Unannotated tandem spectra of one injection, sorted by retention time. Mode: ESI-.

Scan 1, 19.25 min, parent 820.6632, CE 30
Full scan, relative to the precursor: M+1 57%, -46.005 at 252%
MZ: 133.894 141.016 391.056 518.671 641.926
Rel. Int.: 765 1000 702 616 663

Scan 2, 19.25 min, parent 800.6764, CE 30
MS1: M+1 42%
MZ: 146.035 220.045 304.976 637.212
Rel. Int.: 902 870 1000 841

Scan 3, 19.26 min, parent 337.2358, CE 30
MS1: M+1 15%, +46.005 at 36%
MZ: 59.014 141.054 255.233 337.237
Rel. Int.: 194 144 1000 271

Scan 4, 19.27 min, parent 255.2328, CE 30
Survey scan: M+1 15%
MZ: 255.123 255.161 255.198 255.233 255.259 255.286 255.303
Rel. Int.: 7 11 79 1000 17 7 7

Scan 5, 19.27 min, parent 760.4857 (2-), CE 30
MZ: 152.996 184.005 239.749 277.218 279.233 280.237 281.248 303.233 303.275 304.235 305.249 306.254 327.290 420.765 439.227 440.237 441.242 679.035 1144.569
Rel. Int.: 236 30 35 92 306 32 158 1000 56 180 469 70 35 29 131 35 50 38 34

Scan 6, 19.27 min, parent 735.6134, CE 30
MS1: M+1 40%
MZ: 87.593 705.170
Rel. Int.: 914 1000

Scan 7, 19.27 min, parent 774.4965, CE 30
MZ: 152.996 259.245 303.233 304.236 305.248 305.295 306.251 307.258 439.224 440.233 441.245 442.243 715.593
Rel. Int.: 279 33 786 304 1000 27 350 48 76 25 77 25 23

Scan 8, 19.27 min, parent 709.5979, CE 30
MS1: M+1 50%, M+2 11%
MZ: 75.891 406.406 440.409 442.986 452.409 459.810 649.635 650.645 664.231
Rel. Int.: 73 245 80 85 85 88 420 1000 98

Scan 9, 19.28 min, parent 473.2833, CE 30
MZ: 59.014 143.073 198.221 244.124 473.280
Rel. Int.: 263 70 63 70 1000

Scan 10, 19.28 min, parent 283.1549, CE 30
MZ: 283.197 283.264
Rel. Int.: 14 1000

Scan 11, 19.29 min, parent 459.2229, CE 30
MZ: 59.014 67.690 327.223 459.229
Rel. Int.: 1000 329 350 768

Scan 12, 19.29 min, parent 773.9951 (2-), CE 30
MZ: 152.996 303.233 304.236 305.248 306.251 307.257 439.225 440.229 441.240 442.245 1243.753
Rel. Int.: 201 831 174 1000 196 21 111 29 100 22 25

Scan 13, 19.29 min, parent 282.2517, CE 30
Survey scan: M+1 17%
MZ: 51.930 250.112 282.252
Rel. Int.: 66 51 1000

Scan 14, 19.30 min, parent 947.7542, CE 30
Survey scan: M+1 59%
MZ: 147.015 208.890 244.224 558.869
Rel. Int.: 801 1000 834 918

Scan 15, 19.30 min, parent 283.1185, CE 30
MZ: 59.014
Rel. Int.: 1000

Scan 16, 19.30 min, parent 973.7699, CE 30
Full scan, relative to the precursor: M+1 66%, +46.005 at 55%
MZ: 117.088 146.014 262.783 890.004
Rel. Int.: 842 783 1000 812

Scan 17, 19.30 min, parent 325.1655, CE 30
MZ: 181.978
Rel. Int.: 1000

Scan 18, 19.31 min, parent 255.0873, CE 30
MZ: 173.046
Rel. Int.: 1000

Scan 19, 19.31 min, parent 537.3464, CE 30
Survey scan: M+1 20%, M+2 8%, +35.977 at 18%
MZ: 59.014 61.988 74.079 152.941 330.280 342.237 390.879 436.682 477.322
Rel. Int.: 1000 568 319 354 371 332 360 278 468

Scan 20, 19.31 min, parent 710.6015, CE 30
MZ: 78.964 225.224 283.267 295.266 337.348 363.363 381.374 382.370 383.354 406.405 422.397 426.395 438.396 602.626 618.620 650.645 651.649
Rel. Int.: 21 31 27 23 36 55 43 30 89 224 39 66 45 72 76 1000 110

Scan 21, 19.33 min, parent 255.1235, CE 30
MZ: 255.123 255.198 255.233 255.259
Rel. Int.: 7 80 1000 17

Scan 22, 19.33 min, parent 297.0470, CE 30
MZ: 59.014 121.030 188.879
Rel. Int.: 1000 738 606

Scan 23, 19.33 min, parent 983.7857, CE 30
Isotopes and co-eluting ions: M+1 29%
MZ: 124.891 267.232 268.237 269.248 270.250 281.249 282.252 283.264 284.268 295.264 983.787
Rel. Int.: 114 585 302 126 171 887 341 343 174 216 1000

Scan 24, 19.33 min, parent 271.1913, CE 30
MZ: 59.014 73.044 87.009 271.193
Rel. Int.: 888 397 756 1000

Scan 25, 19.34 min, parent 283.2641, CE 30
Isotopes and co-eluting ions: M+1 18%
MZ: 283.197 283.264 283.329 283.346
Rel. Int.: 11 1000 6 7

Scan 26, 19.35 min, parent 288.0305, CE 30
MZ: 59.014 185.962 203.973 227.973 228.981
Rel. Int.: 1000 48 111 141 49

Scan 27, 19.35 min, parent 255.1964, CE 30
MZ: 87.008 255.198
Rel. Int.: 72 1000

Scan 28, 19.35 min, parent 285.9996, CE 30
MZ: 59.014 61.078 107.890 270.937
Rel. Int.: 1000 199 220 198

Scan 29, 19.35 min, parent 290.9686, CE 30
MZ: 54.905 59.014 61.988 106.142
Rel. Int.: 67 102 1000 56

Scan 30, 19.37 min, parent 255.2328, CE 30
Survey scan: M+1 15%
MZ: 173.045 255.233
Rel. Int.: 7 1000

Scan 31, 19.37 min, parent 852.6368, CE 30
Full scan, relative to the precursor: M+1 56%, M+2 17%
MZ: 97.065 100.933 115.921 141.017 158.975 159.067 394.878
Rel. Int.: 37 1000 48 79 612 73 41

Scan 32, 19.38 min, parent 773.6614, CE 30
MZ: 152.996 303.233 304.236 305.248 306.252 307.257 439.227 441.242 477.409 544.135 741.425
Rel. Int.: 234 969 169 1000 180 23 51 60 25 21 23

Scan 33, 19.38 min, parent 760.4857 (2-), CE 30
MZ: 152.997 279.235 303.234 305.249 306.255 307.259 390.720 439.222 642.314 724.692 979.091 1219.551 1265.697
Rel. Int.: 216 435 1000 618 203 133 133 188 154 232 142 145 157

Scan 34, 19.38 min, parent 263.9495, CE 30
MZ: 59.014 73.288 166.046
Rel. Int.: 1000 917 988

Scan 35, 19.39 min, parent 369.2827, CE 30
MZ: 59.014 64.062 99.009 163.872 369.285
Rel. Int.: 279 159 146 150 1000

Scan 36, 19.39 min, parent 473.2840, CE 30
MZ: 59.014 133.860 473.282
Rel. Int.: 326 76 1000

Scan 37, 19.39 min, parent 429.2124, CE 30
MZ: 59.014 147.844 245.959 369.284 419.970
Rel. Int.: 1000 251 249 605 227

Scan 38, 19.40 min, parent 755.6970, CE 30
MZ: 241.218 253.216 254.220 258.915 303.232 408.423 409.414 410.410 451.436 452.444 453.450 464.450 465.451 481.767 605.909 647.650 659.646 677.665 693.666 694.671 695.672 696.674
Rel. Int.: 27 96 47 22 31 31 56 80 26 112 171 98 147 21 21 26 46 43 36 117 1000 77

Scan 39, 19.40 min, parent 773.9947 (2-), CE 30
MZ: 152.995 160.097 177.084 204.359 211.595 231.500 303.233 304.235 305.249 306.252 439.223 440.230 441.241 442.245
Rel. Int.: 214 23 25 25 24 24 839 187 1000 172 156 36 104 50

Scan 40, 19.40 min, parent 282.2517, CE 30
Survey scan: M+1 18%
MZ: 201.024 201.113 249.998 282.252
Rel. Int.: 92 53 53 1000

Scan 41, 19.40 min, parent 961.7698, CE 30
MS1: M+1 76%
MZ: 102.173 125.817 137.900 904.259
Rel. Int.: 928 1000 903 995

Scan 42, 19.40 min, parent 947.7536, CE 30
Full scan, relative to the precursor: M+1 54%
MZ: 164.869 172.904 283.263 284.271
Rel. Int.: 481 548 1000 544

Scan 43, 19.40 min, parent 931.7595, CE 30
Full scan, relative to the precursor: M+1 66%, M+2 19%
MZ: 163.846 214.530
Rel. Int.: 936 1000

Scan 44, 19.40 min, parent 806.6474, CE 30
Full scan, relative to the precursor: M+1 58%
MZ: 105.573 107.778 112.986 480.304
Rel. Int.: 221 226 1000 288

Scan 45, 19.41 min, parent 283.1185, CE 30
MZ: 282.252 283.198 283.264 283.347
Rel. Int.: 12 9 1000 8

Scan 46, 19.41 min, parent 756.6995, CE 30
MZ: 230.980 254.220 410.416 696.678
Rel. Int.: 93 105 121 1000

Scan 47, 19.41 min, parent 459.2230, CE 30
MZ: 59.010 59.014 73.994 83.050 142.110 459.227
Rel. Int.: 307 1000 322 340 353 586

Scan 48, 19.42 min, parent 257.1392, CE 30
MZ: 59.013 83.050 87.009 97.066 123.016 137.060 153.092 169.107 172.129 197.082 224.749 257.141
Rel. Int.: 304 343 322 294 305 330 322 275 288 290 282 1000

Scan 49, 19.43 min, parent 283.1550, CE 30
MZ: 282.253 283.198 283.264
Rel. Int.: 5 8 1000

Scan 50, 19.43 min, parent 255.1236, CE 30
MZ: 173.045
Rel. Int.: 1000

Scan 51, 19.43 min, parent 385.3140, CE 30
MZ: 59.014 98.045 369.285 385.310
Rel. Int.: 951 344 1000 568

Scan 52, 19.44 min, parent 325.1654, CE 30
MZ: 225.150 325.167
Rel. Int.: 643 1000

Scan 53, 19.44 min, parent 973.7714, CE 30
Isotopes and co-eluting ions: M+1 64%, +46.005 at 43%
MZ: 171.063 346.867 449.544 910.140
Rel. Int.: 862 835 945 1000

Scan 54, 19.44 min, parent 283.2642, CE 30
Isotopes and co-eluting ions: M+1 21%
MZ: 283.156 283.197 283.264 283.346
Rel. Int.: 6 10 1000 7

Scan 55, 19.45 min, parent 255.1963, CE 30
MZ: 173.046 255.199
Rel. Int.: 106 1000

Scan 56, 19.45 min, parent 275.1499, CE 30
MZ: 59.014 243.247 263.305 275.152
Rel. Int.: 752 296 317 1000

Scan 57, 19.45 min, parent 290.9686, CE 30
MZ: 59.014 61.988 77.095 127.001 155.914
Rel. Int.: 121 1000 44 54 48

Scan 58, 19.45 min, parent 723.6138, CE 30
MZ: 142.933 144.863 346.239 396.391 421.427 488.847 633.638 662.654 663.650
Rel. Int.: 157 188 148 161 337 144 151 193 1000

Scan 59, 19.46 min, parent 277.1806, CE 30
MZ: 59.014 144.043 154.929 199.202 277.183
Rel. Int.: 374 148 177 153 1000

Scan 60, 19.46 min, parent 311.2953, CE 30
MZ: 53.948 192.922 223.207 311.297
Rel. Int.: 157 165 360 1000

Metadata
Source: Caenorhabditis elegans
Mass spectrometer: Thermo Orbitrap ID-X Tribrid
Time: day 1 adult
Method: negative mode lipidomics, C18
Genotype: wild type
Material: whole worms (day 1 adults)
Medium: NGM plates with OP50, 51 mM NaCl
Sample: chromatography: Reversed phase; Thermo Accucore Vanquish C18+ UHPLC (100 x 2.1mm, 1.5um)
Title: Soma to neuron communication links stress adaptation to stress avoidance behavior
